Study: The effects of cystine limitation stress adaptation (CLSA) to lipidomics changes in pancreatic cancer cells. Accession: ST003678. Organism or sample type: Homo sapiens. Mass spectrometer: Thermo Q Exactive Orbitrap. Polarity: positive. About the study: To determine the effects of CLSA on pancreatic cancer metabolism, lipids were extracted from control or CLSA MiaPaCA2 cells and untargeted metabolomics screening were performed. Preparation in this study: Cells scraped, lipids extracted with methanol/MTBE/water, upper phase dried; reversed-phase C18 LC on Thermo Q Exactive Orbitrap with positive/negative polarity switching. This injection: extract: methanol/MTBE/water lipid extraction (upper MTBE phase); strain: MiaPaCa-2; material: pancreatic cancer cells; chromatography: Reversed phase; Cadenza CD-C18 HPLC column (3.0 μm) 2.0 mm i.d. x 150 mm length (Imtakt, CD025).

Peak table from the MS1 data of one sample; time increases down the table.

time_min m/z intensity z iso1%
24.37 434.275 2.2e6 - -
24.37 360.238 2.1e6 1 19
24.37 213.233 2.0e6 - -
24.37 336.202 1.8e6 - -
24.37 306.191 1.7e6 - -
24.37 227.248 1.3e6 - -
24.37 341.305 1.2e6 - -
24.37 494.296 1.1e6 - -
24.37 450.270 8.9e5 - -
24.37 230.212 8.8e5 - -
24.37 156.175 8.5e5 - -
24.37 407.284 8.4e5 - -
24.37 344.207 8.4e5 - -
24.37 364.197 8.1e5 - -
24.37 418.244 7.9e5 - -
24.37 332.171 7.2e5 - -
24.37 316.176 6.9e5 - -
24.37 363.221 6.3e5 - -
24.37 394.244 6.2e5 - -
24.37 421.263 6.2e5 - -
24.37 346.186 5.9e5 - -
24.37 410.239 5.7e5 - -
24.37 506.297 3.5e5 - -
24.43 800.653 3.0e6 1 55
24.43 537.524 2.4e6 - -
24.43 577.517 2.2e6 - -
24.43 538.528 1.4e6 - -
24.43 316.212 9.4e5 - -
24.43 274.165 9.2e5 - -
24.43 406.244 9.1e5 - -
24.43 241.264 7.9e5 - -
24.43 390.213 5.3e5 - -
24.48 608.598 4.1e6 1 41
24.48 814.633 2.3e6 1 53
24.48 378.249 1.9e6 1 22
24.48 709.717 1.4e6 - -
24.48 1195.116 8.0e5 - -
24.48 402.249 7.6e5 - -
24.48 460.291 7.4e5 - -
24.48 447.315 7.2e5 - -
24.48 492.281 6.6e5 - -
24.48 226.228 6.5e5 - -
24.48 388.233 5.4e5 - -
24.48 389.273 5.4e5 - -
24.48 350.218 5.1e5 - -
24.48 324.202 5.0e5 - -
24.48 300.217 4.5e5 - -
24.48 356.280 4.4e5 - -
24.48 323.190 4.2e5 - -
24.52 852.684 5.4e6 1 57
24.52 710.666 4.4e6 1 47
24.52 682.635 4.3e6 1 51
24.52 696.650 3.5e6 1 57
24.52 346.259 1.5e6 - -
24.52 645.543 1.3e6 1 52
24.52 520.349 1.2e6 - -
24.52 668.618 9.4e5 - -
24.52 154.142 4.3e5 - -
24.52 289.165 4.2e5 - -
24.52 344.280 4.1e5 - -
24.57 854.699 3.4e6 1 45
24.57 420.296 1.5e6 - -
24.57 836.653 1.4e6 - -
24.57 713.587 1.3e6 - -
24.57 761.588 6.8e5 - -
24.57 504.354 6.5e5 - -
24.57 276.181 6.5e5 - -
24.57 720.591 4.3e5 - -
24.57 152.107 3.6e5 - -
24.63 448.291 2.1e6 - -
24.63 774.637 1.8e6 1 53
24.63 332.243 1.4e6 - -
24.63 330.228 1.3e6 - -
24.63 419.284 9.9e5 - -
24.63 336.238 8.5e5 - -
24.63 465.377 5.7e5 - -
24.63 235.238 5.6e5 - -
24.63 534.328 5.6e5 - -
24.63 348.275 5.4e5 - -
24.63 452.286 5.0e5 - -
24.63 280.176 4.7e5 - -
24.63 384.275 4.3e5 - -
24.63 392.300 3.7e5 - -
24.69 822.674 5.0e6 1 43
24.69 619.527 3.6e6 1 33
24.69 404.264 2.8e6 - -
24.69 446.312 2.1e6 - -
24.69 388.270 2.1e6 - -
24.69 432.296 1.8e6 1 34
24.69 946.726 1.8e6 1 66
24.69 350.254 1.6e6 1 25
24.69 344.243 1.5e6 1 23
24.69 318.228 1.2e6 - -
24.69 436.291 1.1e6 - -
24.69 462.270 6.7e5 - -
24.69 848.689 6.5e5 1 80
24.69 502.338 5.6e5 - -
24.69 380.265 5.5e5 - -
24.69 244.227 5.5e5 - -
24.69 272.222 5.4e5 - -
